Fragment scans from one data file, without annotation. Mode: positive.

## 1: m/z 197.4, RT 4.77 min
[180.9, 100] | [168.0, 89] | [169.0, 61] | [138.0, 43] | [179.1, 35] | [155.0, 31] | [180.0, 25] | [152.1, 22] | [154.0, 13] | [167.1, 11] | [99.0, 10] | [126.1, 7] | [153.1, 6] | [70.0, 5] | [97.9, 5] | [178.1, 4] | [127.0, 4] | [123.1, 4]

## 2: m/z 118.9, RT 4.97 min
[57.9, 100] | [58.9, 61] | [71.9, 12] | [91.0, 4] | [60.0, 3] | [102.0, 2] | [101.5, 2] | [73.0, 2]

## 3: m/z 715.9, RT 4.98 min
[319.2, 100] | [397.2, 81] | [597.4, 79] | [515.4, 60] | [401.2, 48] | [598.3, 20] | [398.3, 17] | [516.4, 13] | [697.4, 12] | [320.2, 11] | [596.4, 10] | [402.2, 9] | [519.4, 7] | [696.5, 6] | [670.2, 5] | [514.4, 4] | [699.4, 4] | [396.2, 4]

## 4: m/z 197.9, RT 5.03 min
[181.1, 100] | [154.0, 68] | [137.9, 45] | [169.1, 25] | [155.1, 23] | [180.0, 13] | [179.0, 12] | [153.0, 9] | [152.1, 6] | [137.0, 4] | [168.0, 3] | [170.1, 3] | [166.0, 2] | [122.9, 2] | [81.0, 1] | [109.0, 1] | [164.0, 1]

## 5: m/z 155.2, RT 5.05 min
[94.9, 100] | [138.0, 64] | [60.0, 51] | [137.0, 33] | [127.0, 3]

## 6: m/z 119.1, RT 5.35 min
[58.9, 100] | [57.8, 95] | [71.9, 21] | [103.0, 7] | [92.9, 6] | [90.8, 6] | [101.0, 3] | [102.1, 3] | [59.9, 2] | [72.9, 1] | [100.0, 1]

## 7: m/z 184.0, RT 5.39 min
[164.9, 100] | [166.0, 22] | [155.0, 17] | [109.0, 15] | [167.0, 7] | [137.0, 7] | [156.1, 5] | [154.0, 5] | [98.9, 5] | [66.9, 5] | [143.0, 4] | [70.0, 3] | [138.1, 3] | [123.0, 3] | [81.0, 2] | [95.1, 2] | [113.0, 2] | [68.9, 1]

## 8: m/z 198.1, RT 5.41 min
[180.9, 100] | [154.0, 92] | [137.9, 27] | [169.0, 19] | [155.0, 18] | [180.0, 13] | [179.1, 9] | [153.0, 7] | [123.0, 5] | [168.1, 5] | [81.0, 3] | [152.1, 3] | [113.0, 3] | [170.1, 3] | [182.1, 2] | [109.0, 2] | [166.0, 2] | [95.1, 2]

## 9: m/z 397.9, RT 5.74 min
[379.1, 100] | [380.2, 66] | [382.3, 41] | [207.1, 32] | [381.3, 31] | [369.4, 18] | [163.0, 14] | [201.0, 11] | [388.7, 8] | [353.5, 8] | [354.1, 7] | [240.1, 6] | [251.0, 5] | [195.0, 4] | [352.2, 4] | [266.1, 2] | [269.3, 2] | [324.1, 2]

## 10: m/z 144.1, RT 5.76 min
[96.9, 100] | [100.9, 30] | [103.0, 19] | [116.9, 16] | [98.0, 8] | [125.0, 3] | [102.0, 3] | [126.1, 1] | [116.0, 1]

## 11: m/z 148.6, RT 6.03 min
[129.9, 100] | [130.9, 30] | [101.9, 19] | [132.0, 3] | [121.0, 2] | [103.0, 1]

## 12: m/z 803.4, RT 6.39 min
[392.3, 100] | [393.3, 91] | [410.3, 27] | [411.4, 17] | [394.3, 7] | [785.5, 6] | [545.5, 3] | [657.5, 3] | [559.5, 3] | [568.4, 2] | [771.5, 2] | [784.5, 1] | [546.4, 1] | [787.5, 1]

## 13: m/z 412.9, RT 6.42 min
[397.3, 100] | [380.2, 67] | [394.2, 13] | [381.3, 10] | [396.3, 8] | [398.3, 7] | [379.3, 6] | [395.3, 5] | [384.3, 5] | [256.1, 4] | [378.3, 3] | [257.2, 3] | [352.3, 2] | [255.2, 2] | [270.2, 2] | [214.1, 2] | [239.1, 2] | [225.2, 1]

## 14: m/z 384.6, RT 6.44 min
[365.3, 100] | [366.2, 42] | [246.1, 34] | [368.1, 22] | [247.2, 22] | [351.2, 15] | [367.2, 12] | [252.2, 10] | [229.0, 4] | [230.1, 4] | [368.6, 2] | [279.3, 2] | [369.8, 2] | [342.1, 2] | [352.4, 2]

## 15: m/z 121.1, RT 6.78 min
[92.9, 100] | [102.9, 37] | [73.9, 22] | [101.8, 13] | [94.0, 9] | [92.0, 8] | [91.0, 4] | [104.0, 3]

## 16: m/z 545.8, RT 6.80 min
[528.4, 100] | [527.2, 50] | [427.4, 40] | [526.5, 40] | [530.2, 36] | [303.2, 25] | [203.0, 24] | [527.7, 18] | [345.3, 17] | [366.1, 14] | [227.1, 13] | [365.2, 12] | [502.4, 11] | [319.2, 11] | [428.4, 9] | [361.2, 8] | [513.3, 8] | [267.1, 8]

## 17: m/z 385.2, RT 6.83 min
[366.2, 100] | [287.1, 56] | [367.2, 55] | [375.8, 33] | [246.0, 31] | [368.3, 31] | [252.1, 19] | [203.0, 13] | [353.2, 11] | [340.2, 11] | [309.3, 6] | [316.1, 6] | [264.2, 5]

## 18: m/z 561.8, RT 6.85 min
[319.3, 100] | [443.2, 93] | [243.1, 86] | [361.2, 64] | [201.1, 50] | [401.3, 21] | [444.2, 18] | [544.3, 18] | [320.3, 12] | [543.3, 11] | [219.1, 8] | [362.1, 6] | [542.4, 5] | [402.4, 5] | [244.1, 5] | [202.0, 4] | [518.5, 3] | [329.2, 2]

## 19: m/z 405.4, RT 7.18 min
[391.4, 100] | [252.1, 59] | [386.3, 53] | [309.2, 45] | [374.2, 42] | [387.3, 36] | [389.3, 31] | [238.1, 29] | [214.1, 17] | [175.0, 16] | [372.2, 14] | [253.1, 14] | [239.0, 14] | [378.4, 13] | [292.0, 10] | [160.9, 10] | [278.2, 7] | [250.1, 7]

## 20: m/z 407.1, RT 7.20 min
[391.2, 100] | [252.1, 44] | [392.2, 38] | [374.2, 37] | [309.2, 36] | [389.3, 33] | [238.1, 30] | [393.2, 30] | [175.1, 27] | [239.1, 24] | [253.1, 24] | [244.2, 22] | [388.3, 19] | [375.4, 18] | [240.1, 14] | [306.2, 12] | [334.3, 12] | [378.3, 12]

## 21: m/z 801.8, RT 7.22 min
[392.3, 100] | [545.4, 24] | [559.5, 22] | [768.4, 21] | [769.5, 15] | [410.4, 15] | [546.5, 9] | [783.3, 9] | [562.5, 8] | [537.6, 7] | [523.5, 7] | [565.4, 5] | [573.5, 5] | [786.6, 5] | [770.6, 5] | [785.4, 4] | [560.5, 4] | [784.5, 4]

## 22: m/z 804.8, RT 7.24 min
[785.6, 100] | [657.5, 58] | [771.5, 50] | [410.4, 40] | [568.3, 35] | [786.6, 34] | [394.4, 25] | [561.4, 16] | [787.6, 15] | [547.5, 13] | [772.6, 13] | [411.4, 11] | [606.3, 10] | [569.4, 9] | [607.4, 9] | [788.4, 8] | [658.6, 8] | [545.4, 7]

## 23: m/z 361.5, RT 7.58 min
[343.2, 100] | [304.3, 87] | [214.1, 84] | [303.2, 80] | [344.3, 69] | [245.1, 65] | [318.3, 42] | [342.2, 41] | [345.2, 23] | [221.1, 18] | [249.2, 15] | [246.1, 15] | [317.3, 13] | [222.1, 11] | [223.1, 10] | [325.4, 10] | [305.2, 9] | [319.3, 9]

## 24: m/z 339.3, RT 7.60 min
[321.2, 100] | [303.3, 53] | [322.2, 23] | [304.3, 12] | [240.2, 6] | [198.1, 6] | [254.2, 6] | [268.3, 6] | [226.1, 5] | [212.2, 5] | [184.1, 4] | [282.3, 4] | [177.2, 3] | [170.0, 3] | [149.0, 3] | [163.1, 3] | [156.1, 2] | [128.0, 2]

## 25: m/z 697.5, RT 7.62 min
[551.4, 100] | [552.5, 37] | [680.4, 24] | [550.6, 14] | [360.3, 13] | [679.5, 11] | [678.4, 11] | [652.2, 8] | [653.3, 7] | [313.4, 7] | [681.5, 6] | [311.2, 3]

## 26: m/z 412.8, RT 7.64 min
[396.2, 100] | [379.2, 71] | [397.2, 41] | [380.3, 37] | [394.3, 10] | [395.3, 8] | [393.3, 8] | [378.2, 7] | [381.2, 6] | [383.4, 6] | [256.1, 5] | [398.2, 5] | [255.1, 4] | [351.3, 2] | [239.1, 2] | [301.1, 2] | [270.2, 2] | [384.4, 2]

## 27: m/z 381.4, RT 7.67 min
[239.1, 100] | [238.1, 70] | [288.4, 65] | [240.1, 46] | [287.3, 45] | [363.3, 38] | [352.3, 27] | [253.1, 21] | [362.4, 18] | [225.2, 11] | [241.0, 11] | [254.1, 10] | [267.3, 5] | [237.1, 5] | [222.0, 4] | [338.3, 4] | [361.4, 4]

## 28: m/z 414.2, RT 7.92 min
[398.3, 100] | [381.4, 55] | [395.2, 39] | [396.2, 24] | [397.4, 16] | [379.3, 12] | [380.3, 9] | [301.2, 8] | [382.3, 8] | [223.1, 5] | [368.3, 4] | [207.0, 4] | [163.1, 3] | [399.3, 3] | [369.3, 3] | [353.3, 2] | [252.1, 2] | [283.1, 2]

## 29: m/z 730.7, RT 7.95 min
[611.3, 100] | [319.1, 79] | [529.3, 72] | [411.3, 70] | [401.2, 42] | [711.4, 14] | [612.3, 5] | [303.3, 5] | [712.4, 4] | [386.4, 3] | [385.2, 3] | [305.3, 3] | [519.3, 2] | [484.4, 2] | [320.3, 2] | [410.3, 2] | [412.3, 2] | [614.5, 2]

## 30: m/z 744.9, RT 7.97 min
[436.3, 100] | [319.3, 53] | [625.4, 43] | [425.3, 37] | [543.5, 31] | [401.3, 23] | [437.3, 18] | [726.1, 17] | [727.3, 10] | [626.6, 9] | [726.6, 8] | [470.5, 7] | [582.3, 7] | [725.4, 5] | [462.7, 3] | [544.4, 3] | [616.3, 3] | [629.4, 3]

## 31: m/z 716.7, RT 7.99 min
[597.4, 100] | [319.3, 98] | [397.3, 89] | [515.3, 68] | [401.2, 51] | [697.3, 39] | [516.3, 28] | [698.3, 26] | [699.3, 26] | [598.4, 24] | [320.3, 19] | [398.3, 17] | [402.4, 14] | [519.4, 9] | [509.2, 8] | [495.0, 8] | [700.3, 7] | [672.5, 6]

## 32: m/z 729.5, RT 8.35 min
[319.2, 100] | [611.4, 93] | [411.3, 85] | [711.4, 80] | [710.4, 67] | [529.5, 65] | [610.4, 61] | [401.2, 49] | [386.2, 36] | [410.4, 24] | [385.3, 23] | [528.4, 22] | [303.2, 22] | [519.4, 13] | [712.4, 13] | [615.4, 12] | [613.3, 9] | [304.4, 8]

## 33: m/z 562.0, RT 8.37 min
[319.1, 100] | [443.2, 74] | [243.1, 70] | [361.2, 56] | [201.0, 48] | [401.2, 23] | [320.3, 15] | [444.2, 13] | [244.1, 8] | [362.3, 6] | [202.1, 4] | [544.2, 4] | [183.2, 4] | [402.3, 3] | [543.2, 3] | [165.2, 3] | [546.2, 2] | [219.1, 2]

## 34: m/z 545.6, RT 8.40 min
[427.3, 100] | [528.3, 85] | [303.3, 73] | [527.2, 62] | [385.2, 57] | [345.3, 42] | [227.1, 40] | [319.3, 37] | [526.3, 31] | [365.2, 27] | [361.2, 26] | [428.2, 23] | [203.0, 20] | [201.1, 13] | [484.4, 10] | [386.3, 10] | [304.3, 9] | [398.1, 9]

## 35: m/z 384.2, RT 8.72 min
[365.2, 100] | [366.2, 42] | [203.1, 22] | [247.2, 20] | [246.2, 18] | [368.3, 11] | [229.1, 10] | [351.3, 7] | [367.1, 5] | [230.0, 2] | [352.4, 2] | [353.3, 2] | [340.0, 2] | [238.2, 1]

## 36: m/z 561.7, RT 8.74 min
[319.2, 100] | [443.2, 77] | [243.0, 77] | [361.3, 57] | [201.0, 54] | [401.2, 23] | [320.2, 14] | [444.1, 10] | [244.1, 8] | [202.1, 6] | [542.3, 6] | [362.3, 6] | [543.3, 5] | [183.1, 5] | [544.3, 4] | [219.1, 3] | [165.1, 3] | [484.5, 2]

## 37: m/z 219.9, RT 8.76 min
[201.0, 100] | [177.0, 98] | [176.0, 98] | [159.0, 88] | [202.1, 77] | [203.0, 59] | [187.0, 48] | [191.1, 29] | [116.9, 27] | [133.0, 25] | [149.1, 23] | [192.1, 23] | [173.1, 18] | [178.0, 14] | [204.3, 10] | [161.1, 5]

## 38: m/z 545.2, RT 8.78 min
[427.3, 100] | [528.4, 70] | [303.2, 61] | [527.3, 60] | [385.2, 56] | [227.1, 45] | [319.3, 40] | [345.3, 38] | [526.2, 37] | [361.2, 32] | [201.1, 32] | [365.1, 24] | [203.0, 19] | [386.4, 15] | [304.3, 13] | [428.3, 12] | [398.1, 11] | [320.3, 11]

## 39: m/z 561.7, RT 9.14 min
[319.2, 100] | [243.1, 78] | [443.2, 76] | [201.0, 55] | [361.2, 52] | [401.2, 22] | [320.2, 16] | [444.3, 12] | [244.2, 11] | [362.3, 7] | [202.1, 6] | [543.3, 5] | [402.3, 5] | [544.3, 5] | [183.1, 4] | [165.1, 4] | [542.3, 3] | [484.3, 2]

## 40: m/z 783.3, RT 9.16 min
[765.4, 100] | [664.3, 75] | [582.3, 70] | [665.3, 39] | [682.3, 38] | [764.4, 34] | [766.5, 30] | [583.4, 19] | [747.5, 19] | [666.4, 13] | [554.3, 11] | [454.2, 11] | [683.4, 10] | [681.4, 8] | [636.3, 8] | [750.5, 6] | [565.4, 6] | [482.3, 5]

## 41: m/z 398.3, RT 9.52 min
[382.2, 100] | [380.2, 56] | [379.2, 56] | [381.2, 33] | [365.3, 17] | [240.2, 14] | [254.1, 14] | [369.4, 13] | [207.1, 11] | [255.1, 11] | [163.1, 10] | [241.2, 10] | [239.1, 7] | [253.1, 6] | [353.2, 6] | [337.1, 6] | [266.1, 5] | [354.2, 4]

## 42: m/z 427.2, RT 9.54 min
[408.2, 100] | [409.2, 52] | [394.2, 37] | [161.0, 27] | [229.0, 17] | [395.2, 11] | [380.4, 11] | [175.0, 9] | [410.2, 8] | [232.2, 7] | [177.1, 6] | [411.4, 5] | [201.1, 5] | [381.4, 4] | [162.0, 3] | [398.2, 3] | [176.1, 2] | [399.3, 2]

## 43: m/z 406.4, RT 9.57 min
[391.2, 100] | [252.2, 34] | [309.2, 30] | [175.0, 28] | [388.3, 28] | [389.3, 27] | [374.3, 27] | [392.3, 27] | [238.1, 24] | [253.2, 22] | [292.2, 21] | [244.3, 19] | [239.1, 18] | [226.1, 13] | [378.3, 13] | [161.1, 13] | [387.3, 13] | [390.3, 12]

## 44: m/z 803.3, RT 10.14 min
[785.4, 100] | [784.4, 83] | [545.5, 45] | [657.6, 29] | [559.4, 25] | [770.6, 20] | [787.5, 16] | [393.5, 15] | [786.5, 13] | [771.6, 11] | [410.3, 9] | [674.3, 8] | [675.4, 7] | [770.0, 4] | [569.4, 4] | [757.7, 4] | [671.2, 3] | [759.0, 3]

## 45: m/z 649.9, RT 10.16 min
[631.3, 100] | [507.2, 66] | [589.3, 51] | [603.3, 45] | [632.3, 35] | [508.2, 21] | [489.4, 20] | [574.3, 20] | [477.3, 19] | [550.4, 18] | [325.2, 17] | [590.3, 16] | [604.4, 16] | [536.2, 16] | [567.4, 15] | [522.3, 14] | [449.3, 14] | [447.3, 14]

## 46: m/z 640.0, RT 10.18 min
[422.4, 100] | [624.4, 75] | [622.3, 72] | [621.2, 64] | [539.2, 59] | [439.2, 43] | [607.6, 38] | [410.4, 34] | [623.3, 28] | [625.4, 20] | [540.4, 19] | [499.4, 18] | [608.5, 18] | [597.3, 16] | [423.3, 15] | [543.3, 14] | [339.2, 14] | [595.4, 13]

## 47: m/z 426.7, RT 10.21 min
[408.2, 100] | [409.2, 50] | [394.2, 36] | [161.0, 20] | [410.2, 16] | [395.3, 14] | [407.3, 11] | [380.3, 11] | [229.0, 10] | [175.1, 10] | [393.2, 9] | [177.0, 8] | [232.2, 6] | [381.2, 5] | [201.1, 5] | [162.0, 5] | [411.3, 4] | [246.0, 3]

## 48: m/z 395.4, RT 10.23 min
[377.3, 100] | [366.4, 93] | [376.3, 72] | [327.3, 33] | [367.3, 24] | [350.3, 20] | [351.4, 16] | [234.3, 13] | [302.3, 13] | [255.2, 11] | [161.0, 9] | [327.9, 5] | [378.2, 4] | [253.0, 4] | [286.2, 4] | [215.0, 4]

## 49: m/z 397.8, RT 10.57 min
[381.2, 100] | [382.2, 40] | [380.2, 35] | [379.2, 28] | [240.1, 19] | [239.1, 19] | [254.2, 18] | [253.1, 12] | [364.3, 12] | [365.3, 11] | [241.1, 10] | [255.1, 9] | [369.4, 8] | [207.0, 7] | [383.3, 5] | [163.1, 4] | [366.3, 4] | [238.2, 4]

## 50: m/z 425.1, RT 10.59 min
[409.3, 100] | [392.2, 44] | [406.2, 40] | [410.3, 27] | [407.2, 20] | [393.2, 12] | [256.1, 8] | [396.2, 5] | [201.1, 3] | [357.3, 3] | [379.5, 3] | [408.3, 2] | [191.1, 2] | [177.1, 2] | [215.1, 2] | [240.2, 2] | [378.3, 2] | [380.3, 2]

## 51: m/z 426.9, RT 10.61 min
[408.3, 100] | [409.2, 39] | [394.2, 36] | [161.0, 18] | [175.0, 10] | [229.0, 10] | [380.4, 10] | [232.2, 8] | [411.3, 8] | [395.3, 7] | [177.1, 5] | [201.1, 4] | [410.3, 3] | [381.3, 3] | [366.2, 2] | [399.3, 2] | [391.4, 2] | [359.3, 2]

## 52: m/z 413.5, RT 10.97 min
[397.2, 100] | [380.3, 69] | [394.3, 18] | [381.3, 11] | [398.2, 10] | [396.2, 9] | [395.3, 8] | [379.3, 6] | [384.3, 5] | [270.1, 3] | [256.1, 3] | [352.3, 3] | [378.3, 3] | [257.1, 3] | [175.0, 2] | [214.2, 2] | [255.1, 2] | [367.3, 2]

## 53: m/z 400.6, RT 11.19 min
[382.4, 100] | [383.2, 55] | [201.2, 51] | [384.3, 28] | [251.2, 17] | [357.4, 12] | [283.3, 12] | [343.3, 9] | [383.7, 9] | [253.1, 8] | [392.9, 7] | [392.3, 4] | [220.1, 3] | [341.2, 3]

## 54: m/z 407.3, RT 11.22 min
[376.2, 100] | [393.2, 24] | [240.1, 16] | [391.2, 13] | [160.9, 8] | [390.2, 7] | [238.1, 5] | [252.1, 4] | [239.1, 4] | [392.2, 3] | [175.0, 3] | [268.1, 3] | [389.2, 2] | [246.3, 2] | [380.3, 2] | [363.2, 2] | [253.1, 2] | [388.2, 2]

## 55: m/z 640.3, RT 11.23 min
[622.9, 100] | [422.2, 58] | [410.3, 48] | [624.4, 38] | [621.5, 28] | [607.5, 26] | [453.1, 23] | [423.3, 18] | [625.4, 16] | [411.4, 16] | [623.6, 15] | [609.6, 15] | [499.3, 15] | [626.5, 15] | [608.5, 12] | [404.3, 12] | [542.4, 8] | [408.3, 8]

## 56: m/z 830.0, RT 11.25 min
[573.4, 100] | [574.4, 38] | [572.3, 28] | [587.4, 25] | [811.4, 21] | [560.5, 18] | [551.6, 18] | [586.3, 15] | [559.5, 13] | [552.5, 11] | [812.5, 10] | [537.4, 9] | [571.5, 7] | [816.5, 5] | [636.4, 4] | [550.4, 4] | [799.7, 3] | [588.3, 3]

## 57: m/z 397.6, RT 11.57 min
[381.3, 100] | [240.1, 19] | [239.1, 18] | [379.3, 16] | [380.3, 15] | [364.2, 15] | [254.1, 13] | [253.1, 11] | [382.3, 11] | [241.1, 9] | [255.1, 7] | [238.1, 6] | [368.3, 6] | [378.2, 6] | [161.1, 5] | [252.1, 4] | [162.1, 4] | [352.3, 3]

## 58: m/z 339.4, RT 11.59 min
[321.2, 100] | [303.2, 50] | [322.1, 29] | [320.2, 10] | [304.3, 10] | [198.1, 6] | [163.1, 6] | [195.1, 5] | [323.3, 5] | [226.2, 5] | [268.4, 4] | [184.2, 4] | [240.2, 3] | [135.1, 3] | [254.3, 3] | [241.2, 3] | [192.1, 3] | [177.1, 3]

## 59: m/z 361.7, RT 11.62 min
[214.0, 100] | [343.2, 98] | [304.2, 68] | [344.1, 59] | [303.2, 50] | [305.1, 31] | [318.2, 24] | [316.3, 14] | [317.2, 14] | [221.1, 12] | [217.1, 12] | [223.0, 12] | [249.1, 10] | [291.1, 8] | [290.1, 8] | [145.0, 7] | [229.2, 5] | [228.2, 5]

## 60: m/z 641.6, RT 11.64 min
[622.8, 100] | [623.4, 46] | [624.2, 30] | [453.0, 28] | [422.3, 22] | [626.4, 17] | [423.4, 17] | [410.3, 16] | [625.4, 16] | [411.3, 14] | [609.4, 12] | [418.3, 11] | [404.3, 10] | [608.5, 9] | [500.4, 7] | [627.5, 6] | [499.4, 5] | [405.3, 5]

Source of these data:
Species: Streptomyces coelicolor
Mass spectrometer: LTQ FT
Preparation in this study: nanoDESI-MS directly from colonies on agar; polar and non-polar extraction solvents; LTQ FT instrument.
Study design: Streptomyces coelicolor colonies on agar were analysed by nanoDESI-MS to test the effect of an actinobacterial signaling metabolite (HYM) compared with untreated controls. Colonies were sampled over several days in polar and non-polar modes.
Run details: time: day 4; method: nanoDESI-MS non-polar; treatment: HYM signaling metabolite; material: colony on agar
Title: Streptomyces coelicolor vs. bacterial signaling molecules
